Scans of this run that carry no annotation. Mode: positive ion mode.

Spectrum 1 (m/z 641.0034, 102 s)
mz	rel_int [%]
602.0184	100
603.0252	23
601.9653	10
641.0042	8
517.9888	7
540.0085	7
622.0253	6
582.0067	5
563.0136	4
542.0078	4

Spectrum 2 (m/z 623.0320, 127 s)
mz	rel_int [%]
540.0056	100
623.0314	90
477.9881	38
558.0162	33
475.9924	26
393.9705	25
455.9870	19
413.9758	15
331.9523	14
415.9712	14

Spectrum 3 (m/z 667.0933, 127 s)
mz	rel_int [%]
622.0264	100
623.0223	12
540.0010	10
540.0453	7
624.0473	6
602.0272	5
455.9813	5
539.8704	3
621.9509	3
543.8540	3

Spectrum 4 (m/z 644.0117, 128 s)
mz	rel_int [%]
602.0266	100
644.0107	51
582.0120	20
603.0240	14
540.0173	11
518.0001	10
639.9771	10
538.0179	9
640.9617	9
542.0021	9

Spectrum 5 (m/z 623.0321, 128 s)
mz	rel_int [%]
540.0057	100
623.0314	97
477.9880	39
558.0166	33
475.9920	23
393.9682	21
455.9868	16
415.9724	15
413.9748	14
541.0098	11

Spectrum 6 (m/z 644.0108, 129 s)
mz	rel_int [%]
602.0215	100
644.0077	50
639.9746	16
582.0222	14
562.0060	14
540.0023	11
538.0010	10
517.9954	9
637.9831	8
521.9887	6

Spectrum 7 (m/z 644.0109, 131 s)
mz	rel_int [%]
602.0228	100
644.0098	53
601.9701	15
582.0180	15
539.9939	10
455.9854	9
603.0385	8
290.9236	8
602.9717	8
95.0118	7

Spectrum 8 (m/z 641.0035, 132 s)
mz	rel_int [%]
602.0225	100
603.0342	10
582.0163	10
300.9811	6
637.9883	5
640.9962	5
539.9962	4
622.0307	4
518.0126	3
329.9654	3

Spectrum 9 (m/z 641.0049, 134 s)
mz	rel_int [%]
602.0204	100
603.0273	17
582.0117	11
540.0118	6
619.9970	6
393.9808	6
562.0080	5
604.0284	4
622.0224	4
190.9659	4

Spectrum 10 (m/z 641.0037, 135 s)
mz	rel_int [%]
602.0223	100
603.0211	17
641.0060	14
582.0176	10
517.9987	8
542.0129	7
540.0185	6
477.9897	5
540.7889	4
280.9842	4

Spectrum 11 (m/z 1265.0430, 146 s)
mz	rel_int [%]
644.0106	100
645.0201	18
643.9509	13
644.9749	8
167.0521	6
643.6965	5
905.5645	5

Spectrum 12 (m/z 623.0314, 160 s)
mz	rel_int [%]
540.0064	100
623.0319	87
477.9890	40
558.0162	33
393.9697	24
475.9931	24
455.9859	21
415.9713	16
413.9752	15
541.0106	13

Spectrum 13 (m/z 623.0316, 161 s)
mz	rel_int [%]
540.0060	100
623.0320	87
477.9876	36
558.0168	34
475.9920	24
393.9705	23
455.9868	18
413.9761	16
415.9706	14
331.9529	13

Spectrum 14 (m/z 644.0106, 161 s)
mz	rel_int [%]
602.0225	100
644.0135	43
582.0161	20
603.0302	19
517.9936	15
373.9665	13
604.0352	8
631.0095	8
599.9607	7
619.9508	7

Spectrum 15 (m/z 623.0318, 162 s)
mz	rel_int [%]
540.0053	100
623.0308	89
477.9880	41
558.0156	32
475.9940	24
393.9685	21
455.9854	21
415.9711	15
413.9760	13
331.9526	12

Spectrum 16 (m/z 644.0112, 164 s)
mz	rel_int [%]
602.0257	100
644.0147	71
582.0142	30
603.0205	23
639.9744	16
316.9384	15
581.9833	12
498.0050	10
455.9853	9
518.0089	9

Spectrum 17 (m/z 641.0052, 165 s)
mz	rel_int [%]
602.0208	100
603.0497	16
603.0176	9
604.0253	8
500.0034	8
601.9628	6
563.0112	6
280.0977	6
637.9619	6
247.0761	5

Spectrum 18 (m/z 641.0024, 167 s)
mz	rel_int [%]
602.0214	100
603.0256	23
641.0042	19
582.0270	9
604.0172	7
540.0226	7
601.9222	7
121.9913	6
220.0919	6
583.0392	5

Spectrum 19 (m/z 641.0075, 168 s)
mz	rel_int [%]
602.0212	100
641.0056	19
603.0351	13
540.0025	12
517.9996	7
622.0433	6
601.9497	6
582.0132	6
301.1068	5
278.9792	5

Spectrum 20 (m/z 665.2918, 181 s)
mz	rel_int [%]
622.0289	100
532.2164	20
623.0278	14
275.1155	11
460.1888	8
602.0236	7
487.2034	7
457.9725	7
461.1778	6
464.0695	6

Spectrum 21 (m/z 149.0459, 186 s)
mz	rel_int [%]
133.0127	100
115.0009	88
149.0470	60
134.0057	44

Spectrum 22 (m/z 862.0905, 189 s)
mz	rel_int [%]
241.0652	100
181.0450	24
159.0672	11
242.0727	6
437.5148	6
259.0569	5
178.9364	5
460.4683	5
332.1195	5
602.0285	5

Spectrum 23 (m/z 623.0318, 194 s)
mz	rel_int [%]
540.0056	100
623.0314	90
477.9875	39
558.0145	32
475.9929	26
393.9698	24
455.9867	20
413.9756	17
415.9706	14
541.0087	11

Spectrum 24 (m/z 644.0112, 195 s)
mz	rel_int [%]
602.0259	100
644.0085	47
540.0085	16
517.9853	15
617.9604	14
603.0383	13
582.0218	10
393.9702	10
522.0055	10
622.0057	9

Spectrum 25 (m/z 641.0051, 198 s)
mz	rel_int [%]
602.0242	100
603.0352	20
641.0068	19
477.9895	8
582.0345	7
637.9844	7
342.1035	7
575.0136	7
619.8517	6
540.0146	6

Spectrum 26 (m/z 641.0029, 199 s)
mz	rel_int [%]
602.0215	100
641.0095	13
603.0351	10
601.9448	9
393.9757	8
539.9905	7
582.0272	6
102.0534	6
622.0289	6
518.0089	5

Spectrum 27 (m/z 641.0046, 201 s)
mz	rel_int [%]
602.0250	100
603.0333	11
393.9701	6
641.0067	6
227.9720	6
323.0825	5
187.0700	5
233.1218	5
125.9926	5
582.0343	5

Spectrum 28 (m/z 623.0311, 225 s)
mz	rel_int [%]
540.0058	100
623.0322	97
477.9888	39
558.0173	35
475.9928	25
393.9696	22
455.9877	20
415.9721	14
413.9756	14
331.9528	13

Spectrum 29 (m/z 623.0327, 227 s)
mz	rel_int [%]
540.0067	100
623.0327	90
477.9893	39
558.0167	32
475.9940	30
393.9695	22
455.9864	21
415.9718	16
413.9762	15
331.9516	13

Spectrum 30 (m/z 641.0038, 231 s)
mz	rel_int [%]
602.0170	100
641.0046	29
603.0252	24
622.0265	10
518.0068	10
601.9557	10
346.9991	8
263.1446	7
433.9925	7
473.1207	7

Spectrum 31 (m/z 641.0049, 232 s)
mz	rel_int [%]
602.0305	100
603.0207	11
641.0059	9
604.0236	8
529.0529	8
350.1457	7
619.9633	7
455.9939	7
561.1206	7
428.1301	7

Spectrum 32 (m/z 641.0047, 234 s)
mz	rel_int [%]
602.0241	100
603.0284	15
540.0063	11
271.9629	10
537.9985	10
604.0327	9
562.0004	8
173.1268	8
402.9257	6
460.8661	6

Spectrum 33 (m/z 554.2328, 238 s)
mz	rel_int [%]
277.1773	100
137.0595	48
278.1818	34
249.1818	33
351.2128	26
295.1917	20
231.1757	20
173.0226	14
352.2094	13
431.1812	12

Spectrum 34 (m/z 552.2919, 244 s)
mz	rel_int [%]
184.0717	100
185.0734	20
552.2931	19
104.1029	13
95.0510	8
534.2829	7
161.0905	7
276.9477	6
137.0558	6
534.2455	6

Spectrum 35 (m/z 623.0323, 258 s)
mz	rel_int [%]
540.0058	100
623.0319	92
477.9880	39
558.0154	35
475.9918	26
393.9701	23
455.9880	21
413.9756	18
415.9707	16
541.0074	13

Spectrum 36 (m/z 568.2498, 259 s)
mz	rel_int [%]
277.1780	100
137.0592	49
351.2168	36
249.1821	26
231.1732	24
383.2351	16
203.1818	16
179.1064	13
278.1797	12
213.1615	10

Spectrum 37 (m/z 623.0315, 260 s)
mz	rel_int [%]
540.0048	100
623.0322	96
477.9871	42
558.0158	34
475.9924	24
393.9694	22
455.9865	17
413.9773	14
541.0086	13
331.9516	12

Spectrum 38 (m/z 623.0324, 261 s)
mz	rel_int [%]
540.0054	100
623.0320	96
477.9883	42
558.0171	36
475.9920	26
455.9857	24
393.9700	23
415.9714	17
413.9758	17
541.0093	13

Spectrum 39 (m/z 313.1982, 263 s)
mz	rel_int [%]
313.1974	100
271.1552	14
115.0363	10
213.0410	8
251.0387	7
271.0934	7
121.1066	7
208.0371	7
151.0345	6
239.1047	6

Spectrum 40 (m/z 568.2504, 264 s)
mz	rel_int [%]
277.1787	100
137.0594	32
351.2146	32
278.1846	24
249.1828	17
231.1732	15
352.2183	10
295.1893	7
221.1909	7
203.1769	7

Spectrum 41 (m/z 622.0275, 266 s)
mz	rel_int [%]
622.0298	100
540.0066	16
477.9879	7
558.0171	5
393.9699	4
475.9940	4
455.9879	4
413.9768	3
415.9715	3
541.0115	2

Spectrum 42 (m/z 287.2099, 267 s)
mz	rel_int [%]
219.1736	100
203.1422	21
220.1785	13
204.1445	8
121.1041	4
161.1378	4
139.0033	4
175.0206	4
173.1294	4
218.0602	4

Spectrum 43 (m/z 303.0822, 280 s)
mz	rel_int [%]
149.0216	100
303.0826	23
150.0228	8
121.0262	5
189.0120	4
187.0041	4
283.0416	4
283.1870	4
133.0586	4
96.0399	3

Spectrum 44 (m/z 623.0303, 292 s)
mz	rel_int [%]
540.0049	100
623.0300	97
477.9879	41
558.0145	32
393.9707	26
475.9933	24
455.9884	23
415.9699	16
541.0066	15
413.9741	14

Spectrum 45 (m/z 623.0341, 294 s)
mz	rel_int [%]
540.0047	100
623.0308	92
477.9886	41
558.0171	31
475.9922	27
455.9861	21
393.9708	19
415.9708	18
413.9751	16
541.0080	12

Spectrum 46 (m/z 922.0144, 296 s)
mz	rel_int [%]
922.0154	100
159.0878	4
247.1665	4
491.2210	3
149.0999	3
287.1599	3
574.9228	3
261.0114	3
321.9333	3
104.1108	3

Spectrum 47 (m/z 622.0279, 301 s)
mz	rel_int [%]
622.0302	100
540.0073	16
558.0184	7
477.9893	6
393.9701	4
475.9927	4
455.9866	4
415.9738	3
413.9758	3
331.9530	3

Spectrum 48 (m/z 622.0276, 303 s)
mz	rel_int [%]
622.0304	100
540.0065	16
477.9900	7
558.0173	6
393.9709	4
475.9928	4
455.9881	4
413.9760	3
415.9724	2
541.0074	2

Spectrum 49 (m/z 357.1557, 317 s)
mz	rel_int [%]
311.0648	100
293.0541	99
315.1607	78
149.0116	67
191.0224	51
167.0242	46
203.0233	43
131.0011	32
217.0377	29
177.0058	28

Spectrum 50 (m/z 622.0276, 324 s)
mz	rel_int [%]
622.0301	100
540.0074	17
477.9895	7
558.0174	6
475.9929	4
393.9701	4
455.9877	4
413.9763	3
415.9736	2
541.0126	2

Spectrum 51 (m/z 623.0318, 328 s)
mz	rel_int [%]
540.0052	100
623.0317	84
477.9886	41
558.0170	35
475.9921	26
393.9693	25
455.9862	23
413.9757	16
331.9529	13
415.9721	12

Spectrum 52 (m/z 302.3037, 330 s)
mz	rel_int [%]
302.3035	100
284.2922	14
106.0870	6
102.0932	6
285.2952	3
100.9921	2
258.2733	2
145.1072	2
259.2801	1
168.0083	1

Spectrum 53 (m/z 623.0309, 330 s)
mz	rel_int [%]
623.0311	100
540.0057	98
477.9883	39
558.0153	27
475.9939	21
393.9704	21
455.9852	20
413.9745	17
415.9710	15
331.9525	12

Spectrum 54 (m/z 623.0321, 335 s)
mz	rel_int [%]
540.0047	100
623.0312	87
477.9884	35
558.0163	34
475.9939	22
455.9876	19
393.9683	17
413.9756	15
331.9519	14
541.0093	13

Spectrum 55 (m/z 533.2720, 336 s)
mz	rel_int [%]
533.2711	100
376.3197	6
394.3251	6
293.0493	4
156.0956	3
107.0509	2
163.1477	2
313.1418	2
253.1990	2
341.1747	2

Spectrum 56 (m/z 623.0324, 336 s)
mz	rel_int [%]
540.0063	100
623.0333	86
477.9906	39
558.0181	37
393.9710	27
475.9940	26
415.9731	18
455.9872	18
413.9752	17
331.9523	16

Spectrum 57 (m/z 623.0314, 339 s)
mz	rel_int [%]
540.0060	100
623.0336	92
477.9882	34
558.0167	33
475.9951	24
393.9696	21
455.9866	18
413.9760	16
415.9723	14
331.9532	11

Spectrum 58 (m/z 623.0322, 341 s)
mz	rel_int [%]
540.0058	100
623.0339	93
477.9882	35
558.0166	28
393.9705	22
475.9928	21
455.9900	16
413.9758	12
415.9727	12
541.0125	11

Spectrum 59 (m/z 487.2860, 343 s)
mz	rel_int [%]
487.2820	100
104.1084	80
132.1038	24
178.1032	20
95.0850	9
131.0839	8
179.1048	7
133.1022	5
253.0738	5
437.1697	4

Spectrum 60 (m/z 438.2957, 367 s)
mz	rel_int [%]
266.2826	100
284.2923	21
267.2870	18
155.0094	5
285.2999	4

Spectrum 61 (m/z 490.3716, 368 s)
mz	rel_int [%]
104.1072	100
490.3728	60
132.1012	27
178.1062	18
252.1466	6
105.1107	5
184.0676	5
487.2261	4
445.2769	4

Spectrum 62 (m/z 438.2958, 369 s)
mz	rel_int [%]
266.2823	100
284.2922	20
267.2866	19
364.2574	6
155.0103	5
285.2979	4
438.2930	4

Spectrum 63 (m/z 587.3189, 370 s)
mz	rel_int [%]
587.3177	100
184.0719	80
331.2615	7
405.2984	5
173.0227	5
104.1110	4
503.2751	4
558.0123	3
179.1402	2

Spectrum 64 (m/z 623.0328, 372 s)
mz	rel_int [%]
540.0067	100
623.0323	90
477.9894	39
558.0168	32
393.9692	23
475.9916	22
455.9882	18
413.9750	17
541.0106	13
415.9711	13

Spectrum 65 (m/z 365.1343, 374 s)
mz	rel_int [%]
365.1334	100
243.0985	12
105.0339	4
163.0731	3
117.0683	3
106.0334	2
198.1416	2
131.0818	2
107.0892	2
97.0660	2

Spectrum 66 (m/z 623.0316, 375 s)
mz	rel_int [%]
540.0054	100
623.0339	91
558.0189	35
477.9893	35
455.9862	26
475.9929	24
393.9695	19
413.9778	16
415.9715	14
541.0111	13

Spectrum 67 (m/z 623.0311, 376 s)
mz	rel_int [%]
623.0276	100
540.0044	92
558.0132	36
477.9894	33
475.9929	24
393.9702	22
455.9890	18
331.9556	15
541.0054	15
413.9745	14

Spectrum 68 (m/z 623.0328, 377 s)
mz	rel_int [%]
540.0067	100
623.0305	90
477.9887	34
558.0165	31
393.9691	25
475.9920	25
455.9868	19
413.9745	16
541.0121	15
415.9712	12

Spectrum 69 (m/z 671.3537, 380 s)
mz	rel_int [%]
359.1468	100
671.3541	26
360.1503	22
669.3478	17
303.0803	14
593.3336	12
669.3179	11
297.0686	10
611.3353	9
289.1703	8

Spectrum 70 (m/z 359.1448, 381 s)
mz	rel_int [%]
359.1458	100
303.0811	18
149.0234	12
304.0868	6
245.0743	2
163.0763	2
357.3564	1
131.0795	1
150.0201	1
155.0692	1

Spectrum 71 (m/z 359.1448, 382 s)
mz	rel_int [%]
359.1449	100
303.0824	21
149.0247	14
304.0843	3
245.0798	3
150.0285	2
301.1454	1
168.0385	1
265.0536	1
247.0162	1

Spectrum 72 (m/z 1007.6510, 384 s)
mz	rel_int [%]
515.3167	100
359.1443	24
516.3206	23
517.3210	7
360.1457	5

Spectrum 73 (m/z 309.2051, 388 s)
mz	rel_int [%]
137.0589	100
147.1164	11
203.1757	11
161.0943	10
138.0632	9
109.0644	9
151.0719	8
149.0936	6
123.0848	5
209.1297	5

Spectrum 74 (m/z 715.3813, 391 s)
mz	rel_int [%]
382.1729	100
256.1815	61
257.1880	31
715.3727	30
299.1581	20
323.1553	18
408.1885	16
365.1707	16
383.1727	15
307.1623	15

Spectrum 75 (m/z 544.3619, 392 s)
mz	rel_int [%]
544.3629	100
487.2782	24
104.1085	18
541.3373	13
542.3361	6
146.9867	6
241.1615	5
119.0831	5
488.2730	5
132.0884	3

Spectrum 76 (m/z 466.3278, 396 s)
mz	rel_int [%]
294.3141	100
312.3238	24
295.3167	17
392.2912	5
466.3266	4
313.3255	3

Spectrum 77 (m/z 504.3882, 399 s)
mz	rel_int [%]
504.3869	100
313.2715	12
104.1083	8
341.2686	6
239.2350	6
257.2480	4
102.0891	3
98.9559	3
101.0228	3
390.2032	3

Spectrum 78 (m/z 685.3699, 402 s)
mz	rel_int [%]
685.3702	100
607.3381	30
593.3201	19
592.3191	16
668.3593	14
575.3181	14
311.1566	12
339.2115	12
635.3360	12
609.3518	10

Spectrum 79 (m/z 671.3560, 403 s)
mz	rel_int [%]
190.0705	100
144.0639	42
671.3528	37
134.0793	37
130.0496	21
653.3402	15
282.1168	13
593.3288	11
575.3177	9
654.3466	8

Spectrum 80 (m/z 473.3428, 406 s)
mz	rel_int [%]
473.3424	100
471.2372	12
363.1758	8
142.9416	5
373.2182	4
250.0374	4
391.0419	4
307.1093	4
335.1069	4
465.2165	4

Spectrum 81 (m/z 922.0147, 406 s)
mz	rel_int [%]
922.0155	100
184.0719	11
299.1645	5
164.9312	5
331.0070	4
618.1664	4
338.9976	4
140.0536	4
199.0745	3
301.1307	3

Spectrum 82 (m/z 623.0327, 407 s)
mz	rel_int [%]
540.0059	100
623.0337	93
477.9890	39
558.0174	33
475.9922	21
393.9698	21
455.9876	19
331.9529	12
541.0091	12
415.9698	12

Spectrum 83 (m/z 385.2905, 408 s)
mz	rel_int [%]
385.2918	100
178.0986	11
123.0793	10
163.1130	9
328.1706	8
157.0103	6
239.9422	6
242.0393	5
174.0753	5
383.2265	5

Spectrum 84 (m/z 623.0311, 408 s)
mz	rel_int [%]
540.0050	100
623.0323	97
477.9893	38
558.0159	34
475.9920	27
393.9694	27
455.9867	23
413.9773	15
331.9519	15
415.9716	13

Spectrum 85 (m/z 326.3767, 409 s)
mz	rel_int [%]
326.3763	100
186.2205	36
95.0847	3
187.2263	2
251.1517	2
186.1774	2
121.1014	2
257.1896	2
211.1079	2

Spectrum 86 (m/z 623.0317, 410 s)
mz	rel_int [%]
540.0066	100
623.0323	90
477.9898	38
558.0170	33
393.9711	26
475.9947	22
455.9879	19
415.9729	17
413.9763	16
331.9546	13

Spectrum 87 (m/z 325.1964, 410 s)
mz	rel_int [%]
186.2213	100
184.2054	29
97.0655	21
169.0993	15
167.7937	15
240.9570	15
111.0065	15
199.0825	14
280.0688	14
200.0771	13

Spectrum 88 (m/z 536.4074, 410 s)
mz	rel_int [%]
184.0732	100
104.1070	32
367.3192	30
185.0751	16
536.4090	14
124.9972	9
155.0114	6
520.3822	6
173.0186	5
367.1946	4

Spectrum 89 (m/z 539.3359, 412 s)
mz	rel_int [%]
367.3196	100
184.0728	39
368.3244	23
155.0097	17
104.1057	15
173.0190	10
98.9860	7
123.1135	5
457.3490	4
124.9975	4

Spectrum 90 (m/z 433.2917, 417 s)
mz	rel_int [%]
369.2382	100
433.2967	42
401.2609	35
370.2451	19
311.2859	13
371.2210	8
402.2567	8
194.9896	7
299.1960	7
204.9313	7

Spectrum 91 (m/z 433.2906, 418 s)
mz	rel_int [%]
433.2910	100
415.2806	94
416.2847	29
383.2610	18
361.2758	8
417.2976	7
369.2349	6
384.2612	5
183.1059	5
121.9779	4

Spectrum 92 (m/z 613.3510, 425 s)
mz	rel_int [%]
157.1001	100
211.1461	83
145.1014	69
223.1471	68
209.1315	65
169.1015	62
121.0992	60
221.1327	59
143.0866	55
197.1312	55

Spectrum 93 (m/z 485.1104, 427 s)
mz	rel_int [%]
485.1083	100
225.0382	18
227.0389	15
299.0727	11
226.0407	10
124.9988	10
223.0683	8
184.0656	7
328.1642	6
283.0352	5

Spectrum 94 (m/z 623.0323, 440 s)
mz	rel_int [%]
540.0061	100
623.0349	86
558.0170	30
477.9887	27
393.9680	23
475.9950	22
455.9879	18
415.9740	13
413.9763	11
541.0084	11

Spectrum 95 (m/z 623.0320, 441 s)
mz	rel_int [%]
540.0059	100
623.0333	97
477.9876	41
475.9926	30
558.0158	28
393.9697	25
455.9871	23
413.9754	17
415.9728	16
331.9525	13

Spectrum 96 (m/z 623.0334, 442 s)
mz	rel_int [%]
540.0052	100
623.0300	87
477.9895	40
558.0189	34
475.9939	29
393.9704	24
455.9872	24
413.9741	18
289.9425	14
415.9720	14

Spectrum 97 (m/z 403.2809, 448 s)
mz	rel_int [%]
385.2676	100
403.2818	25
386.2755	20
179.1520	4
387.2685	4

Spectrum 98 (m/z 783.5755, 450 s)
mz	rel_int [%]
403.2797	100
385.2695	28
404.2839	23
386.2752	11
405.2835	3

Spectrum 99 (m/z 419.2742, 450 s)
mz	rel_int [%]
419.2753	100
321.2041	24
249.1495	9
358.3115	9
255.0696	8
211.0229	7
299.1754	7
119.0789	6
227.0366	6
111.0785	6

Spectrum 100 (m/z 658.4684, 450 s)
mz	rel_int [%]
658.4636	100
656.3215	14
403.2797	13
655.3547	12
595.3301	12
159.1299	10
125.0583	10
145.1001	10
237.1248	9
209.1876	8

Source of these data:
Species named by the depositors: Coral
Instrument: Q Exactive
Material: whole coral
Title: Coral Organelles
Tags: Coral, non-targted metabolomics
Accession: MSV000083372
